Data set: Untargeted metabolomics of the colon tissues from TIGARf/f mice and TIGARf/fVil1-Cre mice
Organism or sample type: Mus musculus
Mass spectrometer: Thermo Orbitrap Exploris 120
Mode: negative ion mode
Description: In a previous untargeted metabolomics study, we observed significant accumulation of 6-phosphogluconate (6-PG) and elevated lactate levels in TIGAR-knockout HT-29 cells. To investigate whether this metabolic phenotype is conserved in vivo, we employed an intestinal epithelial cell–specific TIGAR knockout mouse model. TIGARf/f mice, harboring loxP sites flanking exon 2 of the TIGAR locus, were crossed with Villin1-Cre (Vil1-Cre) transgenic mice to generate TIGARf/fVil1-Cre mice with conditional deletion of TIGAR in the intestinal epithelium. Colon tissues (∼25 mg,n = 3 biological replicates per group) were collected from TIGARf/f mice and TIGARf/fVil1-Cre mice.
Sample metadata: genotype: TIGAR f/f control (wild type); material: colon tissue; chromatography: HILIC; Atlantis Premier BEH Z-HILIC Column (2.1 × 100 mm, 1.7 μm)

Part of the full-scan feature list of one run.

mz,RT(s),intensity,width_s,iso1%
242.034,338,4.1e5,1,-
353.072,338,4.0e5,1,-
103.004,338,3.9e5,8,-
282.029,339,3.3e6,2,-
296.008,339,1.8e6,6,-
766.108,339,6.2e5,4,33
273.038,339,5.7e5,2,-
280.013,339,5.7e5,2,-
281.088,339,4.3e5,1,-
452.134,339,3.5e5,2,-
182.997,339,7.7e5,4,-
191.020,339,2.6e6,3,-
227.023,339,9.0e5,1,-
174.947,339,8.9e5,5,-
196.951,339,6.1e5,3,-
330.879,339,4.5e5,3,-
232.902,339,4.2e5,4,-
436.827,339,3.5e5,4,-
216.928,340,3.2e6,4,-
196.895,340,3.2e6,4,-
278.950,340,2.2e6,4,-
203.087,340,2.0e6,5,-
236.903,340,1.7e6,3,-
292.923,340,1.7e6,5,-
201.071,340,1.4e6,4,23
334.880,340,1.1e6,4,-
512.823,340,9.6e5,4,-
316.869,340,9.3e5,4,-
80.963,340,8.2e5,3,-
390.900,340,6.3e5,4,-
254.913,340,5.6e5,3,-
296.895,340,5.2e5,4,-
412.882,340,4.7e5,4,-
521.983,340,4.4e5,3,-
580.922,340,4.0e5,4,-
740.187,340,3.7e5,2,-
197.895,340,3.5e5,5,-
362.986,340,3.4e6,4,-
198.918,340,2.8e6,4,-
314.905,340,2.4e6,4,-
398.886,340,1.1e6,4,-
348.990,340,6.3e5,3,-
462.927,340,3.3e6,4,-
460.963,340,2.0e6,4,10
558.940,340,5.9e5,4,-
476.937,340,3.5e5,4,-
633.120,340,1.6e6,2,22
225.017,340,1.4e6,3,-
509.044,340,1.1e6,3,-
607.021,340,1.0e6,2,-
535.143,340,6.3e5,2,-
178.884,340,5.7e5,4,-
322.994,340,4.8e5,3,-
382.960,340,4.5e5,3,-
202.932,340,3.6e5,4,-
260.939,340,3.3e5,4,-
608.985,341,6.3e5,3,-
511.008,341,5.9e5,3,-
753.079,341,5.3e5,2,-
85.029,341,5.2e5,2,-
378.960,341,4.2e5,4,-
485.047,341,3.7e5,2,-
425.007,341,5.1e5,3,-
207.992,341,4.9e5,2,-
473.046,341,2.2e6,3,18
213.007,341,5.8e5,2,-
375.069,341,5.4e5,2,-
339.992,341,5.0e5,7,-
731.135,341,4.5e5,2,-
230.015,341,4.1e5,2,-
152.986,342,1.5e6,2,-
105.019,342,1.0e6,2,-
683.054,342,5.8e5,2,-
298.024,342,1.0e6,7,-
326.989,342,8.9e5,3,-
138.980,342,5.7e5,5,-
585.077,343,3.3e6,2,15
459.031,343,5.4e5,2,-
446.947,343,3.5e5,2,-
428.026,343,2.4e6,3,11
487.100,343,2.4e6,2,15
534.123,343,8.2e5,2,23
547.121,343,7.6e5,2,20
663.048,343,1.6e6,2,28
520.107,343,8.5e5,2,-
350.025,343,6.5e5,3,-
336.887,343,5.2e5,3,-
711.117,343,4.5e5,2,-
434.864,343,3.7e5,3,-
322.044,344,1.7e6,2,14
560.140,344,1.6e6,3,22
733.099,344,9.3e5,2,26
635.122,344,5.8e5,2,-
348.025,344,1.3e6,4,-
74.025,344,7.3e5,16,-
159.010,344,5.1e5,1,-
360.970,344,4.1e5,4,-
238.977,344,3.5e5,4,-
116.007,344,3.1e6,2,-
370.054,344,2.4e6,2,13
159.011,344,6.9e5,1,-
231.028,344,6.8e5,3,-
351.037,344,5.3e5,4,-
72.993,345,3.2e6,4,-
87.009,345,1.2e6,5,-
279.567,345,9.8e5,2,25
270.008,345,8.4e5,4,-
290.981,345,7.8e5,2,-
305.032,345,4.9e5,4,-
643.958,345,3.9e5,2,-
331.948,345,9.6e5,3,-
308.992,345,8.9e5,2,-
333.027,345,6.9e5,4,-
545.981,345,1.3e6,2,16
277.037,345,7.0e5,3,-
88.040,345,1.9e6,14,-
583.199,345,1.1e6,3,47
685.006,345,8.5e5,2,17
875.034,345,4.2e5,2,-
766.018,345,3.3e5,3,-
402.994,346,2.9e6,2,11
587.030,346,1.4e6,2,17
992.077,346,6.4e5,2,35
853.051,346,1.5e6,3,26
116.983,346,1.7e6,2,-
448.004,346,1.6e6,3,16
535.037,346,1.4e6,2,20
201.026,346,7.5e5,6,-
150.971,346,4.6e5,2,-
204.999,347,3.4e6,2,9
210.029,347,1.7e6,1,-
105.019,347,1.4e6,3,-
508.013,347,1.2e6,3,18
191.020,347,3.7e6,1,-
241.012,347,3.1e6,3,8
225.007,347,7.2e5,2,-
494.041,347,3.8e5,2,-
637.058,347,8.3e5,2,18
232.010,347,5.1e5,2,-
686.052,347,4.8e5,2,-
380.064,347,4.2e5,2,-
111.009,347,1.9e6,2,-
112.052,347,1.4e6,6,8
192.018,347,9.4e5,2,-
421.064,347,9.0e5,2,-
75.009,347,8.7e5,4,-
120.981,347,6.7e5,2,-
659.040,347,6.2e5,2,-
358.947,347,4.4e5,2,-
210.029,348,3.0e6,2,6
134.047,348,1.1e6,3,8
468.062,348,5.6e5,3,24
158.925,348,5.0e5,2,-
289.995,348,4.1e5,2,-
486.073,348,3.6e5,3,-
519.052,348,1.2e6,2,11
409.043,348,5.5e5,2,-
227.023,348,4.5e5,2,-
373.029,348,3.6e5,2,-
205.035,348,1.0e6,6,-
219.978,348,1.3e6,2,-
165.040,348,1.1e6,3,9
322.045,348,1.1e6,3,-
589.023,348,3.7e5,3,-
173.009,349,7.1e5,4,-
391.032,349,5.6e5,4,15
217.989,349,3.9e5,3,-
281.031,349,1.2e6,2,-
134.047,349,1.2e6,2,-
241.960,349,8.6e5,3,-
422.023,349,4.4e5,2,-
303.013,349,1.7e6,2,5
237.989,349,7.6e5,3,-
290.034,349,7.1e5,6,-
134.018,350,2.3e6,4,3
222.015,350,3.4e5,4,-
259.971,350,6.0e5,3,-
87.009,350,1.0e6,3,-
112.052,350,1.5e6,6,-
129.019,350,7.5e5,4,-
457.100,350,6.3e5,4,17
439.090,350,5.7e5,3,21
608.054,351,6.7e5,2,20
165.040,351,1.0e6,3,-
467.091,351,6.7e5,2,17
75.009,351,6.5e5,4,-
467.035,351,1.2e6,2,11
565.012,351,6.5e5,2,12
125.024,351,4.9e5,6,-
209.030,351,4.3e5,4,-
135.030,351,3.4e6,3,-
134.047,351,1.0e6,3,-
261.038,351,1.0e6,2,7
83.025,351,6.2e5,12,-
586.059,352,1.5e6,4,20
583.199,352,4.8e5,4,22
153.019,352,4.3e5,2,-
274.141,352,3.7e5,3,-
378.981,353,3.3e5,3,-
629.135,353,2.6e6,2,21
89.024,353,2.5e6,3,-
199.001,353,4.5e5,3,-
549.063,353,3.3e5,2,18
174.012,354,6.7e5,2,-
112.052,354,1.3e6,4,-
78.959,355,3.6e6,1,-
88.040,355,1.4e6,1,-
319.044,355,1.1e6,3,10
362.050,355,2.7e6,3,10
302.065,355,3.8e5,2,-
169.046,356,4.2e5,1,-
189.052,356,4.7e5,1,-
165.040,356,7.6e5,4,-
75.009,356,6.1e5,2,-
630.194,357,3.6e5,5,-
88.040,357,1.7e6,9,-
141.017,357,1.4e6,9,-
608.212,357,9.3e5,3,21
280.036,357,5.4e5,5,-
791.278,357,4.2e5,3,32
189.052,357,2.6e6,2,9
387.117,357,1.5e6,4,14
75.009,357,7.0e5,2,-
87.009,357,1.1e6,2,-
74.025,357,7.9e5,4,-
145.062,357,4.1e5,2,-
89.024,358,2.8e6,4,-
203.067,358,7.9e5,3,8
122.985,358,6.5e5,3,-
205.035,358,4.6e5,8,11
120.013,358,3.7e5,4,14
71.014,358,2.5e6,7,-
192.023,358,1.1e6,2,-
134.028,358,7.0e5,3,-
290.034,358,5.8e5,9,-
147.030,358,5.4e5,6,-
134.047,358,5.5e5,3,-
769.127,358,5.0e5,3,27
495.101,358,3.7e5,3,53
424.976,358,6.9e5,4,-
209.030,358,6.0e5,4,11
87.009,359,1.1e6,2,-
201.026,359,6.4e5,4,-
608.043,359,4.8e5,4,16
423.029,359,3.7e5,6,-
112.052,359,1.3e6,6,-
129.019,359,1.1e6,1,-
662.157,359,4.5e5,3,25
405.072,359,4.4e5,3,-
301.966,359,3.8e5,7,-
330.575,359,3.9e5,3,27
132.030,360,5.9e5,3,-
141.017,360,1.5e6,9,-
306.077,361,7.7e5,11,16
230.530,361,5.0e5,8,-
165.040,361,1.9e6,5,-
536.069,362,6.9e5,2,16
480.156,362,3.7e5,4,26
200.056,362,3.5e5,4,-
74.025,363,4.5e5,3,-
288.084,363,8.5e5,3,13
236.988,363,4.8e5,6,-
364.081,363,4.3e5,2,14
87.009,364,1.1e6,4,-
129.019,364,1.1e6,6,-
96.960,364,3.1e6,1,-
199.001,364,8.7e5,3,-
203.104,364,8.0e5,3,8
541.034,364,4.0e5,2,12
691.826,364,3.8e5,4,31
165.040,364,2.9e6,3,6
519.052,364,2.1e6,2,14
118.999,364,5.6e5,9,-
168.991,364,3.4e5,1,-
358.947,365,1.1e6,1,10
313.004,365,1.0e6,2,5
83.025,365,5.5e5,1,-
294.993,365,5.0e5,5,-
174.937,365,5.2e5,1,-
427.052,365,3.5e5,2,18
378.971,365,6.1e5,2,-
98.964,365,4.1e5,1,-
289.115,366,6.5e5,3,12
271.105,366,4.5e5,3,-
216.909,366,1.5e6,2,-
97.960,366,6.0e5,2,-
196.885,366,6.0e5,3,-
176.917,366,5.4e5,2,-
259.839,366,4.9e5,2,-
377.993,366,3.5e5,2,-
79.957,366,3.3e5,2,-
97.959,367,7.3e5,2,-
141.017,367,9.1e5,2,-
231.135,367,1.3e6,3,12
610.057,367,4.9e5,2,21
174.937,368,1.4e6,3,-
342.013,368,3.6e5,2,-
196.895,368,3.5e5,2,-
173.009,368,7.5e5,4,-
209.030,368,7.5e5,2,-
471.067,368,7.4e5,1,-
282.953,368,6.9e5,2,-
118.999,368,6.2e5,2,-
329.028,368,3.6e5,1,-
229.002,368,3.4e5,2,-
205.035,368,2.1e6,2,9
128.035,368,1.1e6,1,-
483.086,368,8.8e5,1,18
125.024,368,6.6e5,2,-
102.056,368,4.8e5,3,-
427.060,368,3.7e5,1,-
146.046,369,3.2e6,1,6
217.003,369,2.5e6,1,8
87.009,369,1.5e6,6,-
402.994,369,1.5e6,4,-
422.087,369,1.3e6,1,-
427.006,369,1.1e6,4,-
335.989,369,9.6e5,2,-
308.978,369,8.9e5,2,-
558.017,369,8.7e5,2,55
298.024,369,7.6e5,6,-
135.030,369,7.1e5,3,-
244.952,369,4.6e5,2,-
262.963,369,4.5e5,2,-
484.987,369,3.3e5,1,-
373.100,369,2.9e6,1,18
211.001,369,1.6e6,1,-
315.012,369,1.2e6,1,-
278.872,369,8.9e5,4,-
360.104,369,7.5e5,1,-
135.044,369,5.0e5,1,-
711.023,369,4.9e5,4,-
288.084,369,4.1e5,3,-
195.051,369,3.7e5,4,-
250.973,369,3.6e5,1,-
462.066,369,3.6e6,2,18
466.002,369,2.1e6,4,19
166.975,369,1.9e6,2,-
545.432,369,1.1e6,3,37
508.012,369,1.0e6,4,23
547.945,369,6.9e5,3,-
230.530,369,6.6e5,2,-
296.882,369,6.1e5,3,-
803.432,369,5.5e5,3,130
534.447,369,5.3e5,2,50
482.940,369,4.5e5,1,-
319.044,369,4.4e5,2,-
300.084,369,3.7e5,2,-
945.914,369,3.5e5,2,-
809.915,369,3.4e5,2,-
607.924,369,2.8e6,3,26
1034.953,369,2.7e6,3,39
562.906,369,1.7e6,4,17
202.026,369,1.6e6,4,17
338.988,369,1.5e6,4,-
112.052,369,1.5e6,4,-
524.962,369,1.2e6,3,-
447.991,369,1.0e6,3,16
549.940,369,1.0e6,7,26
318.094,369,9.5e5,3,-
126.498,369,8.0e5,3,-
625.936,369,7.1e5,7,-
1045.939,369,7.0e5,3,84
669.970,369,6.9e5,3,53
158.926,369,6.7e5,3,-
158.923,369,6.3e5,2,-
576.946,369,4.6e5,2,-
478.087,369,4.5e5,3,-
302.464,369,3.8e5,4,-
811.417,369,3.7e5,1,-
539.443,369,3.5e5,2,-
120.032,369,3.5e5,5,-
901.877,369,3.5e5,2,-
359.120,369,3.4e5,3,-
203.087,370,3.0e6,3,-
322.994,370,2.5e6,3,11
201.071,370,1.7e6,3,25
346.055,370,1.3e6,4,-
243.062,370,1.2e6,2,-
129.019,370,1.2e6,7,-
609.129,370,1.2e6,12,23
179.056,370,9.2e5,4,-
304.471,370,8.9e5,3,35
704.279,370,8.2e5,2,66
280.949,370,7.2e5,4,-
349.054,370,6.9e5,2,-
264.976,370,6.1e5,2,-
272.000,370,6.0e5,2,-
247.057,370,5.4e5,2,-
1012.983,370,4.9e5,3,-
539.449,370,4.9e5,4,-
86.829,370,4.8e5,2,-
305.469,370,4.8e5,2,-
1035.454,370,4.7e5,2,69
546.933,370,4.3e5,3,56
342.469,370,3.5e5,3,-
311.469,370,3.4e5,4,-
565.955,370,3.0e6,4,17
603.957,370,1.0e6,5,-
789.445,370,7.0e5,2,62
